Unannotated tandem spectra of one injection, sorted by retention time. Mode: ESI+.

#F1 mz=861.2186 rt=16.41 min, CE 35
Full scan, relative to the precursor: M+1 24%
287.0422  1000
288.0655  751
289.1357  228
329.1689  52
330.1306  66
432.1779  43
449.1200  408
450.0760  451
451.0414  333
493.0822  51
519.2136  45
535.0267  59
536.2329  55
537.2006  107
611.1511  192
612.0458  284
613.1654  392
681.0059  48
697.0110  95
698.0803  269
699.0250  560

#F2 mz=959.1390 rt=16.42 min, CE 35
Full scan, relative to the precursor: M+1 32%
287.1630  302
554.4771  790
598.2121  261
621.0127  869
710.4567  982
796.1103  1000
809.1290  793
828.3533  194
925.9963  489
940.4795  373

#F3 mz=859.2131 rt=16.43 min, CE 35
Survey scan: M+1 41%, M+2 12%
287.0977  1000
329.1555  66
449.0665  531
517.1138  58
535.0546  126
611.0191  428
696.9802  449

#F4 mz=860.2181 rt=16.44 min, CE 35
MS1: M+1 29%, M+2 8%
287.0992  1000
329.1656  56
449.0325  573
517.2070  70
535.1082  122
611.0625  447
679.0864  40
696.9525  489

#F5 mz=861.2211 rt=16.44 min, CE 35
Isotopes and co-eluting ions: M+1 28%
287.0557  1000
288.0869  651
289.1713  323
329.2790  56
449.0309  354
450.1401  510
451.1280  326
535.0163  76
536.1927  123
537.0396  145
611.0734  141
612.1993  280
613.1327  531
697.1096  132
697.9870  204
699.0573  561

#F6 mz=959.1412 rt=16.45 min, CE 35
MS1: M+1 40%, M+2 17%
345.1617  79
371.8997  86
405.3765  91
529.3675  85
649.2026  103
681.2878  268
738.9274  255
796.3050  634
797.2978  1000
824.2924  234
837.3377  845
856.5974  73
859.0290  110
867.1618  240
872.5344  79
883.0696  619
940.5811  228
941.9396  148

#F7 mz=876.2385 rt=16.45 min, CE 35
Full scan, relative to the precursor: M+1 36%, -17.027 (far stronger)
280.9705  98
377.1562  98
388.3173  171
458.1907  329
460.2097  164
475.1293  717
476.1799  1000
477.3766  563
478.3657  271
550.2125  332
585.0286  130
591.1584  59
664.0659  217
683.6374  292
687.1089  103
714.0809  221
758.7982  315
772.3177  413
790.3315  115
814.3826  159
818.2759  164
830.3200  333
832.1419  132
832.8028  187
857.7814  831

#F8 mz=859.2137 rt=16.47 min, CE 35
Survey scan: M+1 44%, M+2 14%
287.1075  1000
329.1314  61
449.1544  542
517.1602  71
534.9952  115
611.1397  499
696.9084  516

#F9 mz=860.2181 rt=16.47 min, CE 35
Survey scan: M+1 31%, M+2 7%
287.1208  1000
288.2338  279
329.2187  90
449.0504  531
450.0591  225
535.1246  73
536.1633  54
611.0350  383
612.0698  302
696.9682  373
697.9745  250

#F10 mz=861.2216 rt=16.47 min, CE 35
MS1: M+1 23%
287.1653  1000
288.1703  641
289.1637  252
329.1033  105
330.2446  78
331.3131  59
395.1355  51
431.2189  51
449.0894  348
450.1159  364
451.1777  395
517.0941  44
535.1071  62
536.0893  72
537.0951  84
611.0073  147
611.9918  371
613.0679  557
697.1176  73
698.0345  249
698.9470  641
843.1374  55

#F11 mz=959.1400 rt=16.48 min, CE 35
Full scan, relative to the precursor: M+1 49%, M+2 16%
596.7157  397
635.3275  122
694.9655  235
758.3088  445
778.0060  121
794.7700  734
796.0615  1000
797.1246  641
835.5251  930
878.1857  365
894.9301  411
939.9752  318
941.5317  316

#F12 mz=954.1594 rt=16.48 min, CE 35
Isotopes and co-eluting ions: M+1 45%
575.4047  47
627.7219  62
660.0164  44
756.1614  72
821.9492  145
907.9122  1000
909.4431  102
925.3528  85
926.2557  149
932.4035  143
935.2217  66

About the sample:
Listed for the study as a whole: Allium tuberosum, Allium fistulosum x Allium tuberosum, Allium fistulosum, blank sample
Mass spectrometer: LTQ-FT (Thermo Fisher Scientific)
Sample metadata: tissue: leaf; cultivar: Nakamidori; organism: Allium fistulosum x Allium tuberosum
Project: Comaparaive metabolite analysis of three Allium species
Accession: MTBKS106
